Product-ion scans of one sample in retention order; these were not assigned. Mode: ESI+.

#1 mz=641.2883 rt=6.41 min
641.2896 : 1000
453.1829 : 929
227.1296 : 893
639.3417 : 387
471.1932 : 271
454.1868 : 268
263.0807 : 218
245.0715 : 211
228.1320 : 150
415.1641 : 143
638.3358 : 128
472.1991 : 114
171.1023 : 113
301.1028 : 88
227.0612 : 82
397.1660 : 71
125.0951 : 68
455.1909 : 68
335.2207 : 68
415.2336 : 50
189.1150 : 48
361.1989 : 43

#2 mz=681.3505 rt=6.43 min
681.3503 : 1000
493.2442 : 159
679.4542 : 111
679.3768 : 102
679.3344 : 94
437.2205 : 87
267.1235 : 72
227.1277 : 67
494.2452 : 47
678.3901 : 41
211.0963 : 40
337.2362 : 28
409.2216 : 28
438.2105 : 28
189.1153 : 26
678.3061 : 26
455.2295 : 25
381.1323 : 23
678.4438 : 22
305.1330 : 22
140.0695 : 21
249.1441 : 21

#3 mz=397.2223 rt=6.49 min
397.2213 : 1000
395.2435 : 112
197.0789 : 79
191.0674 : 51
95.0860 : 49
137.0587 : 46
109.0632 : 42
227.0585 : 42
163.1101 : 41
145.0999 : 41
121.1024 : 40
379.3159 : 38
164.1545 : 37

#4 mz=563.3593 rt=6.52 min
563.3551 : 1000
561.3426 : 838
447.2736 : 139
560.3320 : 124
505.3183 : 82
227.1285 : 80
421.2602 : 68
345.2080 : 67
184.0732 : 56
419.2395 : 56
445.2524 : 54
503.2988 : 51
195.1016 : 48
363.2114 : 44
213.1132 : 40
353.2287 : 39
151.0777 : 38
159.1178 : 37
448.2771 : 37
125.0964 : 36
349.2035 : 34
560.2876 : 34

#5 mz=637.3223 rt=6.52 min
637.3256 : 1000
635.3750 : 444
227.1301 : 175
634.3683 : 167
463.2352 : 78
140.0713 : 77
211.0950 : 75
437.2187 : 70
423.2011 : 69
393.2365 : 62
449.2210 : 62
519.2941 : 57
335.1932 : 54
450.2260 : 54
635.2722 : 48
193.1204 : 44
125.0992 : 42
323.1491 : 39
323.1870 : 39
133.1023 : 37
478.3212 : 36
491.3126 : 36

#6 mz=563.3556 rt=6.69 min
563.3578 : 1000
561.3433 : 906
227.1299 : 164
171.1039 : 150
447.2785 : 145
560.3337 : 135
245.1414 : 107
189.1138 : 103
125.0972 : 88
543.3262 : 85
421.2573 : 83
505.3175 : 81
503.3037 : 78
345.2014 : 77
355.2112 : 75
463.2656 : 65
419.2420 : 64
560.2915 : 64
445.2594 : 63
373.2313 : 61
545.3361 : 53
361.2039 : 50

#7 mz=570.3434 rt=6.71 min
184.0749 : 1000
104.1080 : 190
567.3487 : 168
312.1237 : 134
227.1307 : 97
256.0937 : 91
185.0767 : 86
570.3401 : 82
568.3212 : 77
299.1170 : 72
412.2147 : 72
125.0970 : 70
369.2273 : 54
125.0001 : 53
222.0887 : 49
245.1416 : 39
567.2748 : 35
135.1160 : 34
166.0654 : 33
229.1434 : 32
239.0978 : 32
167.1094 : 30

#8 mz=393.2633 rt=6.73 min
393.2633 : 1000
227.1304 : 114
107.0892 : 58
391.2464 : 58
101.0609 : 57
247.0872 : 51
125.0973 : 50
247.1416 : 48
245.1455 : 48
391.2123 : 48
228.1330 : 47
245.0706 : 47
391.2758 : 47
259.0873 : 45
167.0705 : 44
172.1057 : 43
227.0608 : 41
93.0714 : 40
97.1025 : 40
127.1147 : 38
126.0970 : 37
202.1515 : 37

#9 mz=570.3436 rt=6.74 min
184.0744 : 1000
567.3464 : 514
227.1288 : 458
125.0974 : 211
570.3356 : 187
107.0856 : 172
568.3382 : 144
245.1396 : 142
171.1009 : 116
387.2376 : 97
397.2301 : 95
153.0923 : 92
104.1080 : 90
155.1080 : 86
239.0913 : 85
275.2020 : 83
223.1339 : 81
413.2501 : 81
313.2746 : 79
299.1145 : 76
312.1202 : 76
411.2393 : 72

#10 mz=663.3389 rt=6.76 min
663.3391 : 1000
249.1119 : 171
475.2331 : 162
437.2178 : 74
211.0965 : 49
476.2363 : 48
227.1280 : 46
337.1060 : 42
661.3647 : 38
125.0976 : 25
660.3865 : 21
438.2202 : 16
250.1150 : 16
361.2395 : 11
393.2631 : 11
347.2215 : 11
163.1133 : 11
189.1137 : 11
251.1221 : 10
289.1495 : 10
645.3972 : 10
135.0804 : 10

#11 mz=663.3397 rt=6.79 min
663.3404 : 1000
475.2333 : 185
249.1119 : 175
661.3894 : 165
125.0969 : 74
337.1073 : 65
227.1295 : 64
437.2169 : 59
622.0306 : 52
660.3735 : 47
476.2394 : 45
349.2014 : 44
211.0985 : 43
171.1003 : 38
191.1443 : 30
355.2123 : 30
493.2513 : 29
281.1395 : 29
347.1851 : 27
421.2455 : 27
121.1020 : 26
331.1917 : 26

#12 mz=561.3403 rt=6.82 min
561.3434 : 1000
559.3272 : 454
227.1293 : 207
171.1032 : 125
125.0970 : 113
245.1401 : 77
445.2601 : 74
401.2389 : 66
193.1195 : 62
345.2067 : 57
333.2022 : 56
421.2554 : 53
558.3386 : 53
157.0893 : 51
402.2353 : 45
489.2846 : 44
123.0445 : 42
335.1848 : 40
97.1022 : 40
249.1130 : 39
139.0757 : 39
295.1552 : 38

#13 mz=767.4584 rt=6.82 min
767.4574 : 1000
765.4402 : 345
579.3540 : 126
764.4206 : 126
437.2143 : 81
353.2276 : 71
227.1302 : 69
211.0928 : 56
427.2389 : 54
153.0961 : 49
306.0775 : 44
123.0425 : 44
545.3074 : 44
423.1992 : 43
609.3347 : 43
415.2375 : 42
279.1594 : 42
245.1431 : 40
381.1925 : 39
763.3727 : 39
749.4581 : 39
209.0813 : 38

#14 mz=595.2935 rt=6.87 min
593.3361 : 1000
595.3010 : 669
313.2744 : 371
283.0223 : 320
265.0099 : 231
415.2234 : 200
575.3220 : 189
592.3530 : 186
275.1255 : 181
433.2318 : 91
592.3975 : 88
576.3304 : 83
227.1312 : 73
209.0780 : 71
451.2447 : 67
559.2875 : 66
203.0526 : 65
249.1496 : 64
337.1069 : 64
349.2057 : 60
409.2253 : 58
307.1970 : 57

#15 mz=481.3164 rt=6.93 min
481.3168 : 1000
479.3011 : 379
478.2856 : 55
151.1137 : 42
145.1028 : 37
131.0864 : 35
97.1024 : 31
301.1052 : 31
135.0824 : 29
107.0861 : 29
205.1257 : 29
165.0917 : 27
365.1998 : 27
125.0962 : 26
209.1200 : 26
405.1688 : 26
155.1119 : 26
125.0607 : 25
173.1308 : 25
177.0967 : 23
201.1644 : 23
277.1488 : 23

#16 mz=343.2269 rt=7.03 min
343.2264 : 1000
255.2355 : 123
95.0865 : 54
97.0644 : 53
131.0895 : 50
119.0841 : 49
185.0522 : 44
161.1338 : 39
81.0711 : 38

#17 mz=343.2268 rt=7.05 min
343.2277 : 1000
255.2347 : 118
95.0877 : 78
136.9348 : 61
109.1028 : 58
172.9509 : 55
135.1229 : 54

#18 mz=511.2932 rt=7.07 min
511.2919 : 1000
509.3144 : 513
508.2985 : 164
321.2060 : 97
211.0967 : 85
125.0967 : 76
147.1174 : 63
95.0861 : 58
195.1022 : 58
241.0813 : 57
149.0975 : 55
337.2031 : 55
393.2613 : 53
293.2104 : 52
265.1734 : 48
267.1229 : 48
109.1018 : 45
353.2048 : 44
491.2995 : 44
423.2450 : 40
177.0924 : 40
221.1202 : 39

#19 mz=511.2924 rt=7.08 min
511.2910 : 1000
509.3105 : 750
508.2998 : 131
265.1793 : 113
321.2079 : 80
125.0958 : 67
191.1065 : 49
147.0829 : 49
197.0780 : 48
195.1035 : 47
135.1174 : 42
393.2607 : 42
349.1968 : 40
267.1292 : 39
329.1351 : 38
133.1033 : 37
119.0885 : 36
165.1302 : 36
211.1006 : 36
147.1169 : 34
161.1334 : 34
177.1647 : 34

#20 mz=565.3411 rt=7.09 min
565.3373 : 1000
563.3575 : 635
562.3519 : 117
447.2725 : 57
139.0748 : 41
377.2270 : 37
505.3168 : 37
227.1293 : 35
125.0958 : 32
163.1118 : 31
145.1021 : 29
321.2005 : 29
421.2599 : 28
123.0397 : 26
407.2271 : 25
355.2455 : 25
335.1852 : 24
259.1732 : 24
363.2188 : 24
223.0953 : 23
361.2108 : 23
321.2430 : 23

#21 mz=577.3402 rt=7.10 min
577.3423 : 1000
575.3236 : 746
275.1276 : 172
171.1034 : 93
195.0991 : 89
574.3345 : 88
419.2423 : 79
227.1293 : 77
155.1083 : 69
205.1207 : 66
228.1313 : 62
461.2819 : 61
419.2764 : 61
535.3068 : 60
231.1324 : 56
235.1334 : 56
391.2038 : 54
163.1130 : 53
431.2299 : 53
123.0414 : 52
245.1415 : 52
413.2213 : 50

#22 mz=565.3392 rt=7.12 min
565.3389 : 1000
563.3571 : 763
562.3510 : 166
421.2573 : 91
125.0977 : 73
562.3094 : 67
407.2439 : 59
171.1018 : 57
363.2231 : 47
123.0402 : 47
505.3057 : 44
191.1083 : 38
133.1007 : 38
93.0712 : 36
227.1310 : 34
142.9402 : 33
293.2091 : 32
447.2876 : 31
321.2039 : 30
527.2802 : 29
172.1051 : 28
446.2551 : 28

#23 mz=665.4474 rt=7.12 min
665.4493 : 1000
663.4098 : 157
662.3985 : 50
227.1289 : 40
125.0981 : 38
335.1944 : 28
153.0945 : 20
163.1122 : 19
477.2922 : 18
193.1243 : 18
645.4314 : 16
173.0243 : 15
351.1806 : 14
353.1993 : 14
165.0919 : 13
321.2394 : 13
107.0524 : 13
95.0769 : 13
137.0965 : 13
339.3051 : 13
551.2922 : 13
407.2462 : 12

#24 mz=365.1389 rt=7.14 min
365.1390 : 1000
363.2516 : 96
363.2205 : 78
149.0996 : 45
347.2550 : 35
165.0928 : 28

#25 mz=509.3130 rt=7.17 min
509.3136 : 1000
195.0053 : 486
507.2784 : 406
313.2767 : 377
507.3293 : 359
176.9941 : 274
269.0410 : 97
415.2260 : 92
314.2789 : 77
433.2398 : 70
506.3152 : 63
195.1006 : 45
265.1752 : 43
489.2591 : 41
125.0610 : 38
267.1273 : 37
327.1653 : 36
251.1290 : 35
119.0879 : 31
211.0905 : 31
237.1105 : 30
159.1165 : 29

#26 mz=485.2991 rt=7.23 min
313.2759 : 1000
314.2819 : 323
419.1812 : 249
448.3223 : 138
155.0123 : 117
339.2704 : 113
437.1904 : 93
483.3214 : 75
227.1292 : 63
123.1165 : 56
98.9852 : 55
483.2737 : 53
321.2591 : 51
383.1622 : 48
401.1647 : 48
119.0883 : 47
420.1892 : 45
107.0857 : 45
147.1174 : 45
109.1016 : 44
125.0967 : 42
173.0226 : 41

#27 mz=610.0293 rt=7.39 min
610.0274 : 1000
608.3561 : 60
608.0210 : 56
607.3499 : 54
365.1386 : 51
133.0876 : 31
247.2067 : 24
451.2319 : 22
144.0771 : 21
495.2613 : 21
566.3324 : 19
89.0628 : 18
317.2106 : 16
177.1168 : 16
566.0031 : 15
155.1100 : 14
188.1046 : 14
145.0985 : 14
407.2026 : 14
166.0945 : 13
121.0658 : 11
366.1483 : 11

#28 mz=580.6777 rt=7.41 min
580.6758 : 1000
577.3370 : 79
578.6675 : 63
579.0037 : 55
133.0879 : 55
451.2339 : 45
577.2984 : 41
578.3386 : 34
89.0610 : 30
121.0655 : 29
365.1436 : 24
407.2053 : 22
177.1118 : 22
247.2084 : 20
165.0937 : 18
363.1817 : 17
149.0964 : 17
536.6494 : 17
124.0834 : 16
427.2039 : 16
539.2859 : 15
287.1536 : 15

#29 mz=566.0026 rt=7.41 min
566.0007 : 1000
563.3570 : 141
564.3260 : 93
563.9955 : 84
393.2264 : 59
379.2140 : 56
133.0873 : 54
211.0974 : 47
423.2023 : 46
89.0604 : 34
380.2151 : 30
407.2073 : 29
121.0658 : 28
451.2373 : 27
197.0792 : 26
177.1140 : 25
424.2028 : 20
371.2446 : 19
447.2734 : 18
213.1127 : 17
495.2679 : 17
247.2076 : 16

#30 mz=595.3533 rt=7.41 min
595.3528 : 1000
593.3455 : 90
593.6801 : 52
89.0625 : 30
592.3478 : 28
133.0870 : 27
495.2629 : 24
451.2376 : 23
177.1134 : 18
523.2988 : 17
301.1652 : 17
247.2041 : 16
551.6584 : 16
363.1801 : 15
147.0845 : 15
365.1439 : 15
407.2072 : 13
144.0783 : 12
349.1844 : 12
580.6756 : 12
475.2140 : 11
211.0916 : 11

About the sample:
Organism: Homo sapiens
Instrument: maXis
Preparation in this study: C18 reversed-phase UPLC coupled to a Bruker Daltonics maXis Impact QTOF mass spectrometer for untargeted metabolomics.
Method: C18 RP-UPLC, Bruker maXis Impact
Data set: ONR Fecal match - ONR Plasma match
